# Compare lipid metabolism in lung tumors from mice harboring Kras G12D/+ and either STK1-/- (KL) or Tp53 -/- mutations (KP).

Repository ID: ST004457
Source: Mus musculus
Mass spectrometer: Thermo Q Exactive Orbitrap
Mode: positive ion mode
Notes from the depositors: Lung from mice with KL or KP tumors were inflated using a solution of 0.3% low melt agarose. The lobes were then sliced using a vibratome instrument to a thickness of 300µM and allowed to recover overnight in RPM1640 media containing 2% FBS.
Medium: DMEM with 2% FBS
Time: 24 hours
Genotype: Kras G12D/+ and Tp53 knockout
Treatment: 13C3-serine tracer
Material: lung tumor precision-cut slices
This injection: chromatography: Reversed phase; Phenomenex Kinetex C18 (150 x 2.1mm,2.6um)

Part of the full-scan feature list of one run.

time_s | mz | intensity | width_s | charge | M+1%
649 | 1473.014 | 8.2e5 | 4 | 1 | 55
649 | 1745.075 | 7.6e5 | 7 | - | -
649 | 1469.044 | 6.5e5 | 4 | 1 | 128
650 | 1449.015 | 1.5e6 | 5 | 1 | 81
650 | 1559.051 | 1.3e6 | 4 | 1 | 89
650 | 1564.007 | 9.2e5 | 4 | 1 | 100
650 | 1623.066 | 7.5e5 | 3 | 1 | 78
650 | 1542.025 | 5.4e6 | 4 | 1 | 98
650 | 811.521 | 3.5e6 | 9 | - | -
650 | 785.473 | 7.8e5 | 7 | 1 | 51
650 | 688.546 | 6.7e5 | 7 | - | -
651 | 1518.024 | 7.0e6 | 5 | 1 | 92
651 | 1608.054 | 2.5e6 | 6 | 1 | 85
651 | 1516.006 | 2.2e6 | 6 | 1 | 81
651 | 1656.054 | 1.3e6 | 7 | 1 | 71
651 | 809.542 | 1.2e6 | 6 | 1 | 67
651 | 687.494 | 9.4e5 | 5 | 1 | 58
651 | 1511.053 | 2.9e6 | 4 | 1 | 93
651 | 1535.052 | 1.7e6 | 4 | 1 | 81
651 | 798.563 | 1.2e6 | 14 | - | -
651 | 729.505 | 1.2e6 | 6 | - | -
651 | 1746.085 | 7.2e5 | 10 | - | -
651 | 783.547 | 6.4e5 | 4 | - | -
652 | 538.482 | 4.0e6 | 7 | 1 | 38
652 | 793.498 | 1.6e6 | 6 | 1 | 47
652 | 1354.973 | 1.5e6 | 5 | 1 | 75
652 | 806.564 | 1.3e6 | 6 | 1 | 51
652 | 1540.006 | 9.5e5 | 5 | 1 | 84
652 | 1649.081 | 9.2e5 | 5 | 1 | 91
652 | 776.579 | 8.1e5 | 5 | - | -
652 | 510.487 | 6.4e5 | 5 | - | -
653 | 769.498 | 6.0e6 | 7 | 1 | 42
653 | 1632.056 | 3.4e6 | 5 | 1 | 98
653 | 768.516 | 1.2e6 | 6 | 1 | 40
653 | 723.660 | 1.1e6 | 10 | 1 | 60
653 | 806.531 | 9.2e5 | 4 | - | -
653 | 945.772 | 7.2e5 | 23 | - | -
653 | 785.515 | 3.9e6 | 14 | - | -
653 | 664.602 | 2.7e6 | 37 | - | -
653 | 785.542 | 2.1e6 | 5 | 1 | 49
653 | 862.624 | 1.9e6 | 5 | 1 | 49
653 | 1244.783 | 1.8e6 | 5 | 1 | 99
653 | 762.517 | 1.3e6 | 13 | - | -
653 | 853.768 | 9.0e5 | 36 | - | -
654 | 910.579 | 1.9e6 | 5 | 1 | 49
654 | 761.542 | 1.5e6 | 4 | 1 | 41
654 | 533.355 | 1.2e6 | 3 | 2 | 45
654 | 1209.746 | 1.2e6 | 6 | 1 | 82
654 | 844.614 | 1.1e6 | 4 | 1 | 41
654 | 744.516 | 9.6e5 | 5 | 1 | 51
654 | 811.595 | 7.9e5 | 6 | - | -
654 | 524.350 | 7.6e5 | 3 | 2 | 84
654 | 614.382 | 7.4e5 | 2 | 2 | 110
654 | 958.821 | 6.9e5 | 21 | - | -
654 | 868.568 | 6.6e5 | 8 | 1 | 39
654 | 1747.090 | 6.3e5 | 8 | 1 | 74
654 | 690.505 | 4.2e6 | 12 | 1 | 38
654 | 907.530 | 1.4e6 | 8 | 1 | 71
654 | 852.764 | 7.5e5 | 30 | - | -
655 | 787.521 | 4.3e6 | 12 | - | -
655 | 808.511 | 3.1e6 | 15 | - | -
655 | 786.517 | 1.6e6 | 10 | - | -
655 | 797.732 | 1.4e6 | 28 | - | -
655 | 665.605 | 1.4e6 | 37 | - | -
655 | 737.639 | 1.3e6 | 7 | 1 | 52
655 | 782.531 | 1.1e6 | 3 | 1 | 76
655 | 796.547 | 7.3e5 | 8 | 1 | 52
655 | 784.511 | 5.0e6 | 13 | - | -
655 | 763.521 | 4.7e6 | 12 | - | -
655 | 566.417 | 3.3e6 | 6 | 1 | 32
655 | 712.644 | 2.4e6 | 19 | - | -
655 | 952.831 | 1.7e6 | 43 | - | -
655 | 1249.737 | 1.6e6 | 6 | 1 | 64
655 | 758.532 | 1.3e6 | 5 | 1 | 42
655 | 812.525 | 1.2e6 | 6 | - | -
655 | 1024.677 | 1.2e6 | 6 | 1 | 63
655 | 944.769 | 8.5e5 | 25 | - | -
655 | 855.774 | 7.9e5 | 13 | 1 | 80
656 | 649.518 | 6.7e6 | 6 | 1 | 44
656 | 838.558 | 6.6e6 | 5 | 1 | 51
656 | 886.579 | 5.9e6 | 8 | 1 | 49
656 | 760.511 | 4.4e6 | 13 | 1 | 71
656 | 930.847 | 2.5e6 | 65 | - | -
656 | 752.542 | 1.4e6 | 6 | - | -
656 | 948.782 | 8.6e5 | 38 | 1 | 51
657 | 563.503 | 4.8e6 | 6 | 1 | 43
657 | 884.805 | 3.7e6 | 57 | 1 | 59
657 | 821.532 | 2.3e6 | 5 | 1 | 49
657 | 714.505 | 1.3e6 | 8 | 1 | 55
657 | 997.794 | 1.1e6 | 32 | - | -
657 | 757.574 | 3.5e6 | 5 | 1 | 37
657 | 850.758 | 1.5e6 | 25 | 1 | 72
657 | 713.647 | 1.1e6 | 15 | - | -
657 | 735.516 | 9.7e5 | 6 | - | -
657 | 776.747 | 9.7e5 | 21 | 1 | 68
657 | 798.735 | 7.7e5 | 5 | - | -
658 | 749.531 | 1.8e6 | 4 | 1 | 42
658 | 776.521 | 1.4e6 | 7 | 1 | 51
658 | 731.520 | 1.3e6 | 4 | 1 | 49
658 | 794.722 | 7.5e5 | 37 | 1 | 60
658 | 828.558 | 2.5e6 | 6 | 1 | 45
658 | 677.691 | 2.2e6 | 3 | 1 | 54
658 | 713.510 | 1.8e6 | 5 | - | -
658 | 834.527 | 1.5e6 | 9 | - | -
658 | 705.553 | 1.3e6 | 5 | 1 | 48
658 | 676.528 | 1.1e6 | 3 | 1 | 37
658 | 1635.073 | 7.4e5 | 4 | 1 | 41
659 | 753.543 | 3.5e6 | 7 | 1 | 42
659 | 819.514 | 8.5e5 | 4 | 1 | 61
659 | 898.550 | 6.5e5 | 6 | - | -
659 | 811.531 | 3.2e6 | 7 | - | -
659 | 637.518 | 2.7e6 | 5 | 1 | 54
659 | 914.573 | 2.1e6 | 5 | 1 | 62
659 | 1475.030 | 1.4e6 | 5 | 1 | 104
659 | 1425.014 | 1.4e6 | 5 | 1 | 91
659 | 706.538 | 1.2e6 | 10 | - | -
659 | 885.997 | 6.8e5 | 5 | 2 | 58
660 | 1451.030 | 3.0e6 | 6 | 1 | 91
660 | 1547.055 | 6.3e5 | 7 | 1 | 63
660 | 928.589 | 3.5e6 | 8 | - | -
660 | 897.547 | 1.2e6 | 5 | - | -
660 | 716.461 | 7.6e5 | 5 | - | -
661 | 873.547 | 4.6e6 | 5 | 1 | 56
661 | 866.573 | 2.5e6 | 5 | 1 | 49
661 | 730.526 | 2.2e6 | 11 | - | -
661 | 911.563 | 1.8e6 | 7 | - | -
661 | 1458.036 | 1.0e6 | 3 | 1 | 72
661 | 638.474 | 9.2e5 | 3 | - | -
661 | 1406.018 | 9.0e5 | 3 | 1 | 58
661 | 891.534 | 8.5e5 | 4 | 1 | 70
661 | 895.530 | 7.0e5 | 3 | - | -
661 | 890.574 | 6.3e6 | 5 | 1 | 49
661 | 589.518 | 6.3e6 | 9 | 1 | 39
661 | 849.547 | 2.2e6 | 4 | 1 | 50
661 | 705.722 | 1.6e6 | 4 | 1 | 52
662 | 810.527 | 3.0e6 | 14 | - | -
662 | 837.641 | 1.6e6 | 5 | 1 | 48
662 | 867.535 | 8.7e5 | 4 | 1 | 46
662 | 854.645 | 8.2e5 | 5 | - | -
662 | 513.536 | 6.7e5 | 4 | - | -
662 | 561.523 | 2.5e6 | 5 | 1 | 39
662 | 696.474 | 1.9e6 | 5 | 1 | 62
663 | 749.550 | 3.2e6 | 10 | - | -
663 | 1081.698 | 2.8e6 | 5 | 1 | 56
663 | 821.552 | 2.6e6 | 5 | 1 | 46
663 | 731.737 | 2.3e6 | 3 | 1 | 44
663 | 862.578 | 1.3e6 | 5 | 1 | 48
663 | 1496.040 | 7.3e5 | 5 | 1 | 119
664 | 613.271 | 2.3e6 | 5 | 1 | 30
664 | 636.459 | 1.2e6 | 6 | 1 | 48
664 | 1463.052 | 1.1e6 | 4 | 1 | 92
664 | 1568.062 | 1.0e6 | 4 | 1 | 80
664 | 1468.006 | 9.9e5 | 3 | 1 | 79
665 | 1446.025 | 6.9e6 | 4 | 1 | 80
665 | 748.547 | 6.5e6 | 10 | - | -
665 | 745.498 | 4.9e6 | 6 | 1 | 40
665 | 1560.056 | 3.4e6 | 4 | 1 | 96
665 | 840.574 | 2.5e6 | 6 | 1 | 47
665 | 772.547 | 1.7e6 | 8 | - | -
665 | 948.329 | 1.5e6 | 7 | 1 | 43
665 | 826.558 | 8.6e5 | 4 | - | -
665 | 750.553 | 7.2e5 | 6 | - | -
665 | 738.563 | 6.4e5 | 3 | - | -
665 | 995.788 | 6.3e5 | 8 | - | -
665 | 805.536 | 2.8e6 | 5 | - | -
665 | 823.547 | 1.9e6 | 4 | 1 | 40
665 | 1065.703 | 1.9e6 | 6 | 1 | 89
665 | 649.401 | 1.8e6 | 5 | 1 | 42
665 | 613.595 | 1.6e6 | 21 | 1 | 25
665 | 732.552 | 1.4e6 | 6 | - | -
665 | 1674.089 | 1.1e6 | 5 | - | -
665 | 1577.082 | 1.0e6 | 4 | 1 | 71
666 | 1424.068 | 1.7e6 | 3 | 1 | 80
666 | 788.526 | 9.6e5 | 4 | - | -
666 | 895.568 | 6.5e5 | 5 | - | -
666 | 802.537 | 2.3e6 | 7 | 1 | 46
666 | 793.547 | 1.1e6 | 4 | 1 | 58
666 | 736.547 | 7.4e5 | 5 | - | -
666 | 773.551 | 7.1e5 | 7 | - | -
666 | 736.583 | 6.7e5 | 5 | - | -
667 | 1033.733 | 5.2e6 | 5 | 1 | 54
667 | 657.234 | 4.3e6 | 6 | 1 | 31
667 | 816.574 | 3.9e6 | 5 | 1 | 48
667 | 709.608 | 2.3e6 | 4 | - | -
667 | 778.558 | 2.2e6 | 5 | 1 | 38
667 | 786.527 | 2.1e6 | 9 | - | -
667 | 739.525 | 1.6e6 | 8 | - | -
667 | 757.536 | 1.5e6 | 8 | 1 | 56
667 | 761.531 | 1.4e6 | 4 | - | -
667 | 775.547 | 1.3e6 | 8 | - | -
667 | 512.197 | 1.3e6 | 7 | - | -
667 | 802.558 | 1.0e6 | 4 | 1 | 66
667 | 1675.092 | 9.8e5 | 4 | 1 | 53
667 | 1032.727 | 9.4e5 | 5 | - | -
667 | 790.538 | 9.0e5 | 5 | - | -
667 | 639.534 | 8.6e5 | 5 | 1 | 55
667 | 916.589 | 8.3e5 | 5 | - | -
667 | 733.556 | 7.8e5 | 7 | - | -
667 | 947.524 | 6.9e5 | 7 | 2 | 140
667 | 769.548 | 2.3e6 | 4 | 1 | 50
